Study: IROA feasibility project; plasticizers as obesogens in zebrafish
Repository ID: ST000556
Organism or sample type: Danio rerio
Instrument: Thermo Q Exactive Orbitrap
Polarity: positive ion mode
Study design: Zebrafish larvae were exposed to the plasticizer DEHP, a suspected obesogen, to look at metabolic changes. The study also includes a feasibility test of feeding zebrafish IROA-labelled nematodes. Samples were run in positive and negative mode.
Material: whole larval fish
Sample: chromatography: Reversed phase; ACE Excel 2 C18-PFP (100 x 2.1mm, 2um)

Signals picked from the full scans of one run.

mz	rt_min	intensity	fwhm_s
175.144	0.78	2.1e5	1
143.063	0.78	1.3e5	2
107.031	0.78	1.0e5	2
100.029	0.78	8.4e4	6
123.998	0.78	6.0e4	3
84.015	0.78	5.8e4	2
86.518	0.78	4.7e4	2
195.047	0.79	2.2e5	2
168.989	0.79	2.2e5	2
172.082	0.79	9.1e4	3
274.092	0.79	8.4e4	2
113.034	0.79	8.2e4	3
332.093	0.79	8.1e4	2
281.207	0.79	7.2e4	1
126.053	0.79	6.4e4	3
270.061	0.79	4.6e4	1
291.130	0.79	2.0e5	3
292.103	0.79	1.1e5	3
120.061	0.79	9.7e4	2
356.075	0.79	7.1e4	2
143.579	0.79	7.0e4	2
273.120	0.79	2.2e5	1
352.245	0.79	7.9e4	1
145.026	0.79	7.4e4	1
374.226	0.79	6.6e4	1
154.026	0.79	5.9e4	2
126.972	0.79	5.2e4	2
70.514	0.79	4.7e4	1
116.046	0.80	3.5e5	2
181.033	0.80	2.4e5	2
183.539	0.80	6.6e4	2
94.005	0.80	5.2e4	2
82.537	0.80	1.9e5	3
202.039	0.80	9.1e4	2
119.516	0.80	6.9e4	1
149.034	0.80	5.7e4	1
105.067	0.80	4.8e4	2
137.527	0.80	3.3e5	2
91.524	0.80	7.0e4	1
117.013	0.80	5.2e4	2
136.508	0.80	5.1e4	2
130.526	0.81	9.6e4	2
114.055	0.81	1.9e5	3
198.097	0.81	1.1e5	2
160.518	0.81	1.7e5	2
240.072	0.81	1.6e5	2
198.062	0.81	1.1e5	2
333.074	0.81	8.7e4	3
148.043	0.81	8.5e4	2
222.096	0.81	5.5e4	2
97.534	0.81	5.4e4	2
187.024	0.82	3.6e5	2
177.087	0.82	3.3e5	3
163.060	0.82	2.5e5	3
117.055	0.82	1.6e5	2
169.013	0.82	1.4e5	2
203.052	0.82	1.2e5	2
207.207	0.82	8.7e4	2
114.972	0.82	5.4e4	30
145.577	0.82	5.2e4	1
153.510	0.82	4.6e4	2
281.080	0.82	4.6e4	5
245.026	0.82	1.1e5	2
226.055	0.82	9.6e4	2
191.018	0.82	8.8e4	2
222.060	0.82	5.8e4	2
351.087	0.82	5.3e4	1
73.029	0.82	5.2e4	1
231.011	0.82	4.8e4	3
105.104	0.82	3.3e5	3
115.087	0.83	1.9e5	2
280.050	0.83	1.9e5	4
106.111	0.83	1.7e5	3
182.048	0.83	1.2e5	2
524.648	0.83	1.2e5	3
589.128	0.83	8.9e4	4
292.577	0.83	7.9e4	3
262.103	0.83	6.3e4	2
99.044	0.83	5.5e4	2
301.583	0.83	5.0e4	4
273.067	0.83	2.1e5	4
82.537	0.83	2.1e5	9
243.183	0.83	1.9e5	2
200.076	0.83	6.6e4	3
298.096	0.83	6.6e4	3
154.967	0.83	6.3e4	27
524.147	0.84	2.4e5	3
205.081	0.84	1.6e5	2
223.988	0.84	6.4e4	5
199.062	0.84	5.4e4	5
289.091	0.84	4.8e4	2
88.521	0.84	4.8e4	4
543.128	0.84	4.6e4	2
138.052	0.84	3.7e5	2
117.068	0.84	2.6e5	2
146.520	0.84	1.2e5	2
102.055	0.84	9.3e4	3
168.065	0.84	5.1e4	4
280.553	0.84	5.0e4	3
532.136	0.84	4.8e4	2
559.095	0.84	4.6e4	3
177.039	0.85	2.1e5	2
264.076	0.85	1.1e5	4
131.034	0.85	8.0e4	2
99.044	0.85	6.1e4	2
217.031	0.85	5.6e4	2
321.054	0.85	8.2e4	4
189.046	0.85	5.5e4	2
298.113	0.85	2.0e5	2
109.029	0.85	1.5e5	4
112.050	0.85	7.2e4	2
221.112	0.85	6.2e4	2
487.164	0.86	1.1e5	3
257.075	0.86	1.0e5	1
644.237	0.86	7.1e4	2
129.102	0.86	7.0e4	2
271.045	0.86	6.1e4	4
200.044	0.86	2.1e5	2
360.151	0.86	1.2e5	2
482.185	0.86	8.8e4	1
274.061	0.86	8.0e4	3
248.124	0.86	7.2e4	2
196.081	0.86	4.6e4	1
161.092	0.86	2.2e5	3
211.551	0.86	1.2e5	3
191.038	0.86	7.9e4	2
104.077	0.86	6.9e4	2
658.226	0.86	5.6e4	1
186.076	0.86	5.3e4	5
204.087	0.87	1.9e5	3
129.066	0.87	8.5e4	2
245.061	0.87	8.5e4	3
496.175	0.87	5.5e4	1
271.138	0.88	2.7e5	4
608.089	0.88	7.1e4	3
252.175	0.88	6.1e4	3
235.092	0.88	1.1e5	2
115.050	0.89	8.2e4	3
273.119	0.89	7.2e4	3
419.216	0.89	4.9e4	2
82.022	0.89	4.9e4	2
533.273	0.89	4.6e4	2
266.164	0.89	3.3e5	2
72.055	0.89	2.3e5	2
87.079	0.89	1.7e5	2
144.066	0.89	1.6e5	2
288.147	0.89	1.3e5	2
155.061	0.89	9.1e4	3
112.062	0.89	7.6e4	3
140.961	0.89	5.8e4	7
89.035	0.89	1.5e5	16
136.093	0.89	1.4e5	2
142.962	0.89	6.0e4	307
117.102	0.90	2.2e5	3
106.086	0.90	1.1e5	2
169.013	0.90	3.2e5	3
276.118	0.90	3.1e5	3
416.197	0.90	2.5e5	2
170.032	0.90	2.3e5	4
216.029	0.90	1.3e5	2
157.077	0.90	1.3e5	3
160.518	0.90	1.2e5	3
102.013	0.90	5.3e4	3
187.024	0.90	2.5e5	3
205.081	0.90	2.0e5	3
81.014	0.90	9.6e4	4
245.026	0.90	6.6e4	3
100.076	0.90	5.4e4	4
205.062	0.90	5.3e4	2
173.042	0.91	1.3e5	3
214.051	0.91	7.5e4	2
151.512	0.91	6.1e4	3
187.071	0.91	6.1e4	2
240.072	0.91	1.2e5	3
142.025	0.91	6.3e4	2
222.060	0.91	5.8e4	2
79.520	0.91	1.3e5	21
191.102	0.91	1.1e5	3
179.004	0.91	8.4e4	2
245.135	0.91	7.9e4	1
262.103	0.91	5.5e4	3
269.123	0.91	4.8e4	1
172.026	0.91	4.7e4	2
137.527	0.91	4.6e4	2
90.091	0.92	1.1e5	2
189.061	0.92	5.6e4	2
104.071	0.92	3.1e5	3
117.085	0.92	2.7e5	2
267.118	0.92	9.1e4	2
148.039	0.92	5.0e4	298
353.090	0.93	2.0e5	6
82.026	0.93	1.9e5	18
152.584	0.93	1.2e5	2
249.107	0.93	1.2e5	2
253.127	0.93	9.4e4	2
184.072	0.93	1.8e5	3
88.076	0.93	1.0e5	19
152.022	0.93	6.3e4	3
268.112	0.93	6.0e4	2
184.094	0.94	3.1e5	3
